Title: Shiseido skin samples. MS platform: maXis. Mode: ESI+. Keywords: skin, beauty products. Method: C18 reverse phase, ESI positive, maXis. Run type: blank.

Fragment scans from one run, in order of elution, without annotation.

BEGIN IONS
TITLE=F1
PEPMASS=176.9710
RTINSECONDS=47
116.9718 67
117.9345 61
146.9559 100
156.9600 66
159.9715 62
END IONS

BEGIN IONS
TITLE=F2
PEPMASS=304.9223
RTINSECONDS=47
267.9088 78
299.9032 100
303.1761 31
304.9210 31
END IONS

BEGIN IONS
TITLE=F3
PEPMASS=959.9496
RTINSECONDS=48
644.2880 100
730.9509 46
790.1816 100
793.0148 37
957.8873 47
958.0251 42
END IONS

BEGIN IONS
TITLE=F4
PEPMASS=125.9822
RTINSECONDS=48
99.0031 100
107.9463 41
END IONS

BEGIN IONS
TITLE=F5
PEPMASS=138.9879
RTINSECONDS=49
84.9586 20
84.9922 8
97.0614 10
102.9694 63
103.0811 4
120.9809 100
121.0890 3
122.8764 11
126.0351 5
138.9904 99
END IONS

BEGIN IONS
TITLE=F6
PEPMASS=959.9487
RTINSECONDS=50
636.5634 85
715.1886 57
802.6028 55
834.1099 37
850.4586 10
879.5931 48
958.0045 100
END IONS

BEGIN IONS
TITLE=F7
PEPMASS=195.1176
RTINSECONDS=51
107.0706 30
116.0071 26
135.0397 24
147.0667 33
158.9719 41
175.9928 16
176.9329 18
176.9794 100
190.9878 29
END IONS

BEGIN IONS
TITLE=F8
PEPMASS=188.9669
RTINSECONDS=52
84.9581 42
103.9551 18
125.9848 34
129.0546 35
143.9962 91
162.0023 89
170.9634 100
188.9664 68
END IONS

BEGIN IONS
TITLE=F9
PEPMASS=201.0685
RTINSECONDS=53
119.0183 7
142.9721 8
150.8430 2
158.9691 7
159.9510 8
159.9687 8
162.0526 5
186.9673 7
201.0718 100
END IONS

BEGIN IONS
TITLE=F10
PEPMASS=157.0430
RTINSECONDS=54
97.0999 46
102.9689 52
134.9411 33
157.0435 100
END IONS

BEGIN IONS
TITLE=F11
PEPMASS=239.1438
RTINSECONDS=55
88.0498 25
89.0579 57
133.0859 29
151.0968 23
177.1120 16
195.1195 10
198.9443 23
216.9636 26
219.0864 24
223.1139 50
239.1455 100
END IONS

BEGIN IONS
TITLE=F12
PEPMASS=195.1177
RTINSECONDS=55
89.0593 51
90.0511 19
90.0657 21
133.0875 27
133.9358 18
151.0977 24
152.0980 18
158.9637 23
159.9620 15
163.9582 22
176.9793 100
179.0932 36
195.1213 81
END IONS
